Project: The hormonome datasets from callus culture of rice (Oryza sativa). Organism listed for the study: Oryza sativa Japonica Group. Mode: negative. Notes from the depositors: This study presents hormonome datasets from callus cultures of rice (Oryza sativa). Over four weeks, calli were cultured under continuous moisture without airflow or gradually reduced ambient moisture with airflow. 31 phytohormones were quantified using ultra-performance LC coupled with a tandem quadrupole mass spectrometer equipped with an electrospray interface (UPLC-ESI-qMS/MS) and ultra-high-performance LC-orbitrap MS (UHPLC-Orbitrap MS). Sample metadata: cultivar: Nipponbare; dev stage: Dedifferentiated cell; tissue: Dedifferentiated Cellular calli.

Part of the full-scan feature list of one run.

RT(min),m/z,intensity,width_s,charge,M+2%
12.64,269.139,5.0e5,11,-,-
12.67,269.151,5.3e3,3,-,-
12.68,263.069,5.6e4,5,-,-
12.68,269.128,3.2e3,8,-,-
12.73,263.105,5.6e3,6,-,-
12.74,263.041,1.7e3,4,-,-
12.75,269.060,1.3e3,2,-,-
12.79,263.150,2.5e5,6,-,-
12.86,269.151,6.2e3,11,-,-
12.87,263.096,1.0e5,6,-,-
12.87,263.129,2.6e4,6,-,-
12.89,263.177,4.7e3,5,-,-
12.91,269.176,1.2e5,5,-,-
12.92,269.060,1.7e4,5,-,-
12.94,263.077,3.8e4,6,-,-
12.97,269.159,6.3e3,5,-,-
12.98,263.150,1.2e5,5,-,-
13.00,269.123,1.5e5,10,-,-
13.01,269.139,1.0e6,6,-,-
13.01,263.069,5.8e3,8,-,-
13.03,262.976,1.4e3,4,-,-
13.05,263.086,3.0e3,4,-,-
13.05,263.177,1.4e3,6,-,-
13.06,269.166,5.3e5,5,-,-
13.07,263.140,3.3e3,4,-,-
13.10,269.176,1.7e5,8,-,-
13.12,263.129,2.0e5,6,-,-
13.15,263.150,8.0e4,6,-,-
13.20,269.151,7.4e3,3,-,-
13.20,269.155,3.3e3,6,-,-
13.24,263.165,1.3e3,6,-,-
13.24,269.059,1.3e3,4,-,-
13.25,263.041,2.5e3,13,-,-
13.28,268.999,4.0e4,6,-,-
13.31,263.105,4.7e3,17,-,-
13.32,269.151,6.0e3,6,-,-
13.35,269.123,1.4e5,6,-,-
13.40,263.186,8.2e2,2,-,-
13.42,263.069,5.8e3,8,-,-
13.42,269.103,2.2e5,8,-,-
13.43,263.076,4.4e4,7,-,-
13.43,263.085,9.3e3,6,-,-
13.45,269.167,3.5e3,5,-,-
13.49,269.249,1.2e3,2,-,-
13.52,268.999,1.5e4,7,-,-
13.54,263.105,4.5e3,15,-,-
13.55,269.006,1.4e3,3,-,-
13.56,263.113,7.1e3,12,-,-
13.58,269.151,9.3e3,6,-,-
13.59,263.186,1.4e3,3,-,-
13.60,269.006,1.4e3,3,-,-
13.65,269.176,1.2e5,6,-,-
13.66,263.069,1.7e4,6,-,-
13.68,263.129,2.2e4,8,-,-
13.68,263.140,3.1e3,5,-,-
13.68,269.122,2.7e4,8,-,-
13.71,262.988,8.7e3,6,-,-
13.74,269.103,5.5e6,6,-,-
13.76,263.096,2.9e5,6,-,-
13.77,269.150,8.8e3,3,-,-
13.80,269.151,6.1e3,3,-,-
13.81,263.049,1.4e3,4,-,-
13.82,263.187,1.7e3,5,-,-
13.83,263.056,3.2e3,10,-,-
13.83,263.165,1.3e3,4,-,-
13.85,269.083,2.6e4,6,-,-
13.86,263.104,4.5e3,6,-,-
13.88,269.067,2.1e3,7,-,-
13.88,263.114,3.3e3,10,-,-
13.92,269.176,8.7e4,10,-,-
13.93,269.139,6.1e5,9,-,-
13.96,263.096,2.1e5,5,-,-
13.96,269.115,1.1e4,6,-,-
13.96,269.127,2.9e3,2,-,-
14.06,263.165,1.6e3,2,-,-
14.09,263.150,1.7e5,14,-,-
14.10,268.999,5.4e3,8,-,-
14.11,269.155,3.0e3,6,-,-
14.12,269.127,2.7e3,7,-,-
14.14,269.151,4.7e3,6,-,-
14.15,263.086,2.3e3,3,-,-
14.16,263.165,1.6e3,5,-,-
14.16,263.069,1.2e3,4,-,-
14.19,263.140,2.6e3,22,-,-
14.20,263.113,3.0e3,18,-,-
14.21,262.993,6.1e2,2,-,-
14.24,263.056,3.1e3,3,-,-
14.24,263.041,1.7e3,11,-,-
14.24,269.103,5.2e6,6,-,-
14.29,269.158,3.8e3,3,-,-
14.29,263.177,1.6e3,6,-,-
14.33,263.150,4.0e4,8,-,-
14.35,263.069,2.1e3,17,-,-
14.38,269.165,1.1e3,3,-,-
14.38,269.167,1.2e3,3,-,-
14.43,263.006,2.0e4,6,-,-
14.45,269.159,3.0e3,5,-,-
14.46,269.124,2.4e3,4,-,-
14.46,268.999,1.7e3,10,-,-
14.48,269.139,3.3e5,8,-,-
14.49,263.041,2.2e3,9,-,-
14.53,214.063,1.3e3,3,-,-
14.55,209.106,3.1e3,3,-,-
14.55,208.985,1.5e3,3,-,-
14.57,209.101,1.4e3,7,-,-
14.60,214.117,5.1e5,6,-,-
14.61,209.057,1.4e3,8,-,-
14.65,209.094,1.5e4,11,-,-
14.65,214.181,1.2e4,2,-,-
14.66,214.108,1.3e4,3,-,-
14.69,214.145,9.3e6,7,-,-
14.72,208.940,6.4e2,2,-,-
14.73,208.985,1.5e3,3,-,-
14.77,214.109,3.9e4,6,-,-
14.88,209.102,1.9e4,7,-,-
14.88,209.155,3.4e3,11,-,-
14.93,209.067,1.0e4,149,-,-
14.94,208.985,1.4e3,10,-,-
14.98,214.153,1.4e3,7,-,-
15.01,214.063,3.4e3,8,-,-
15.02,209.057,1.6e3,11,-,-
15.02,214.088,1.0e3,5,-,-
15.03,209.106,2.6e3,5,-,-
15.07,209.082,4.4e4,10,-,-
15.15,214.117,9.9e4,6,-,-
15.16,208.940,1.3e3,4,-,-
15.18,214.149,5.8e5,6,-,-
15.19,209.056,1.6e3,8,-,-
15.22,209.119,1.5e5,9,-,-
15.25,214.063,1.5e3,7,-,-
15.26,209.093,2.5e4,8,-,-
15.26,214.080,1.1e3,4,-,-
15.28,209.129,6.2e3,6,-,-
15.29,214.145,2.0e5,8,-,-
15.32,208.940,1.1e3,3,-,-
15.36,214.080,7.3e2,3,-,-
15.37,214.003,1.6e3,6,-,-
15.37,214.063,1.3e3,11,-,-
15.41,214.091,4.1e3,6,-,-
15.43,208.940,1.2e3,8,-,-
15.45,209.056,1.5e3,17,-,-
15.47,214.081,1.3e3,6,-,-
15.47,214.036,7.0e2,2,-,-
15.49,209.013,9.7e2,3,-,-
15.51,214.003,1.6e3,4,-,-
15.51,214.072,1.3e3,4,-,-
15.53,208.984,1.7e3,18,-,-
15.55,214.124,9.3e2,3,-,-
15.58,214.036,1.1e3,2,-,-
15.61,214.063,1.8e3,10,-,-
15.61,209.020,1.1e3,3,-,-
15.62,214.080,1.1e3,2,-,-
15.67,209.021,9.8e2,2,-,-
15.68,208.985,2.0e3,16,-,-
15.72,214.117,4.7e4,10,-,-
15.75,209.021,9.5e2,3,-,-
15.76,208.940,1.8e3,9,-,-
15.76,214.080,1.3e3,9,-,-
15.77,209.014,8.5e2,3,-,-
15.78,214.063,1.7e3,15,-,-
15.78,214.003,1.5e3,4,-,-
15.84,214.036,1.1e3,11,-,-
15.85,214.072,1.7e3,4,-,-
15.88,214.080,9.2e2,6,-,-
15.91,209.101,4.5e4,8,-,-
15.92,214.036,1.2e3,4,-,-
15.94,209.056,1.9e3,23,-,-
15.94,209.020,1.3e3,2,-,-
15.94,214.153,2.2e3,11,-,-
15.95,214.072,1.1e3,4,-,-
15.97,214.080,1.2e3,5,-,-
15.97,208.940,7.8e2,2,-,-
16.02,209.129,1.7e3,7,-,-
16.06,214.150,1.1e3,3,-,-
16.09,209.072,3.3e4,8,-,-
16.12,209.082,3.1e5,8,-,-
16.15,214.109,1.4e4,10,-,-
16.20,209.021,6.4e2,2,-,-
16.23,208.940,1.2e3,10,-,-
16.24,214.036,1.1e3,3,-,-
16.26,209.020,1.1e3,3,-,-
16.31,214.153,4.1e3,8,-,-
16.34,214.063,1.5e3,7,-,-
16.35,209.020,9.8e2,3,-,-
16.37,208.984,1.5e3,2,-,-
16.43,208.940,9.9e2,2,-,-
16.46,214.145,3.9e4,11,-,-
16.47,208.985,1.5e3,25,-,-
16.52,214.153,3.4e3,7,-,-
16.55,214.117,1.9e4,10,-,-
16.58,214.063,1.5e3,11,-,-
16.59,214.153,3.6e3,3,-,-
16.60,208.940,1.7e3,27,-,-
16.62,209.101,1.2e3,8,-,-
16.63,214.003,2.0e3,9,-,-
16.63,209.020,1.1e3,6,-,-
16.66,209.057,2.0e3,10,-,-
16.67,209.005,6.5e3,149,-,-
16.68,209.009,4.7e3,62,-,-
16.68,214.153,5.3e3,10,-,-
16.69,214.080,1.3e3,6,-,-
16.70,209.046,7.2e3,149,-,-
16.74,209.130,3.1e3,6,-,-
16.75,214.036,1.2e3,4,-,-
16.76,209.101,1.0e3,3,-,-
16.81,209.020,1.1e3,6,-,-
16.83,214.003,1.6e3,13,-,-
16.83,214.080,1.1e3,9,-,-
16.85,209.056,2.1e3,2,-,-
16.90,209.155,4.3e4,8,-,-
16.93,214.072,1.3e3,8,-,-
16.97,209.102,1.5e3,6,-,-
16.98,214.036,1.2e3,3,-,-
17.02,331.072,6.7e3,5,-,-
17.03,331.204,7.5e3,22,-,-
17.04,331.157,1.1e4,28,-,-
17.05,333.183,7.9e3,17,-,-
17.07,331.192,8.6e3,12,-,-
17.12,333.147,7.0e3,22,-,-
17.18,333.083,1.4e3,2,-,-
17.21,333.120,3.7e3,28,-,-
17.25,331.121,1.0e4,26,-,-
17.25,331.046,3.6e3,6,-,-
17.26,333.255,3.1e3,4,-,-
17.26,331.249,8.0e4,7,-,-
17.30,333.111,4.1e3,35,-,-
17.33,333.208,4.3e4,9,-,-
17.43,331.260,2.1e4,4,-,-
17.44,333.031,6.0e3,9,-,-
17.46,331.214,4.4e5,8,-,-
17.47,333.219,1.1e4,7,-,-
17.49,331.000,1.6e4,89,-,-
17.50,331.240,5.6e6,9,-,-
17.50,333.245,4.1e4,9,-,-
17.54,331.105,9.4e3,10,-,-
17.55,333.192,1.1e5,9,-,-
17.55,333.138,8.1e4,11,-,-
17.57,333.229,3.3e3,21,-,-
17.58,331.177,2.8e5,10,-,-
17.63,331.204,6.6e3,8,-,-
17.64,333.147,2.5e3,2,-,-
17.64,331.062,2.5e3,2,-,-
17.64,333.078,3.1e3,7,-,-
17.68,333.208,2.2e4,12,-,-
17.68,331.223,8.8e3,8,-,-
17.82,331.192,1.5e4,8,-,-
17.82,333.182,7.9e3,11,-,-
17.85,331.131,7.7e3,8,-,-
17.87,331.168,1.5e4,5,-,-
17.91,331.204,8.4e3,11,-,-
17.95,333.077,3.6e3,2,-,-
18.00,333.168,1.9e6,8,-,-
18.02,331.096,2.9e3,6,-,-
18.03,333.120,3.6e3,9,-,-
18.07,331.095,2.5e3,6,-,-
18.10,331.192,4.9e4,9,-,-
18.10,333.101,3.8e3,8,-,-
18.12,333.218,9.2e3,8,-,-
18.13,331.213,3.5e5,8,-,-
18.14,333.229,4.1e3,9,-,-
18.18,333.208,2.6e5,8,-,-
18.19,331.249,3.1e5,7,-,-
18.23,331.177,1.3e5,15,-,-
18.24,333.111,2.9e3,11,-,-
18.29,333.218,2.2e3,3,-,-
18.35,333.101,2.6e3,14,-,-
18.35,331.156,1.8e4,11,-,-
18.36,333.111,2.3e3,12,-,-
18.37,333.228,5.1e3,20,-,-
18.39,331.203,9.1e3,12,-,-
18.41,331.131,4.5e3,6,-,-
18.44,333.182,2.8e3,4,-,-
18.45,333.083,1.2e3,3,-,-
18.46,331.168,4.4e3,9,-,-
18.48,331.076,8.1e3,4,-,-
18.48,333.156,9.9e3,24,-,-
18.49,333.218,1.8e3,9,-,-
18.54,322.130,2.0e4,7,-,-
18.56,328.149,4.2e3,8,-,-
18.58,322.138,2.1e3,13,-,-
18.61,328.104,1.5e3,3,-,-
18.66,322.193,1.6e3,3,-,-
18.70,322.239,2.5e3,8,-,-
18.70,328.177,8.2e3,21,-,-
18.73,328.149,2.4e3,6,-,-
18.77,322.115,2.5e3,3,-,-
18.77,322.187,1.2e3,3,-,-
18.79,322.094,1.9e3,5,-,-
18.81,322.139,3.1e3,5,-,-
18.82,328.214,2.6e4,12,-,-
18.83,322.151,2.1e3,4,-,-
18.85,328.223,5.1e5,10,-,-
18.88,322.094,2.2e3,3,-,-
18.91,322.211,1.5e3,6,-,-
18.92,328.157,5.0e3,16,-,-
18.93,322.188,5.7e3,8,-,-
18.96,322.130,3.9e4,8,-,-
19.00,322.239,2.1e3,8,-,-
19.02,322.203,6.6e4,8,-,-
19.08,328.149,5.3e3,7,-,-
19.10,322.138,1.9e3,8,-,-
19.13,322.109,3.5e3,3,-,-
19.15,322.166,1.6e4,19,-,-
19.17,322.151,3.3e3,10,-,-
19.18,322.113,3.7e3,2,-,-
19.22,328.222,4.8e5,14,-,-
19.22,322.110,3.2e3,2,-,-
19.24,322.094,3.1e3,10,-,-
19.25,328.104,1.3e3,2,-,-
19.28,322.138,2.3e3,5,-,-
19.30,322.114,2.0e3,3,-,-
19.33,322.175,3.3e4,19,-,-
19.37,328.141,4.9e3,19,-,-
19.38,328.232,7.2e3,5,-,-
19.41,322.130,1.3e4,8,-,-
19.43,328.122,7.1e3,6,-,-
19.49,328.185,4.0e4,23,-,-
19.54,328.223,4.6e6,8,-,-
19.56,322.203,2.6e6,9,-,-
19.63,328.123,1.3e4,8,-,-
19.65,328.177,1.1e4,11,-,-
19.72,322.109,1.4e5,8,-,-
19.72,328.157,7.1e3,13,-,-
19.72,328.104,1.3e3,3,-,-
19.76,328.167,1.4e3,3,-,-
19.80,322.139,1.4e3,2,-,-
19.82,328.249,3.6e3,6,-,-
19.89,322.139,1.7e3,3,-,-
19.95,322.211,5.1e3,12,-,-
19.96,322.094,1.8e3,4,-,-
19.99,322.187,4.6e3,10,-,-
19.99,328.249,1.4e3,2,-,-
20.04,322.137,1.4e4,8,-,-
20.06,328.149,4.4e3,9,-,-
20.06,328.122,6.6e3,12,-,-
20.08,328.249,1.9e3,4,-,-
20.10,322.259,2.4e3,3,-,-
20.14,322.094,2.3e3,5,-,-
20.15,328.213,1.2e4,12,-,-
20.16,328.140,7.4e3,14,-,-
20.29,328.148,2.0e3,2,-,-
20.33,322.139,1.6e3,4,-,-
20.37,328.205,2.4e3,4,-,-
20.41,322.094,1.6e3,3,-,-
20.45,328.214,1.1e4,4,-,-
20.47,322.151,1.4e3,3,-,-
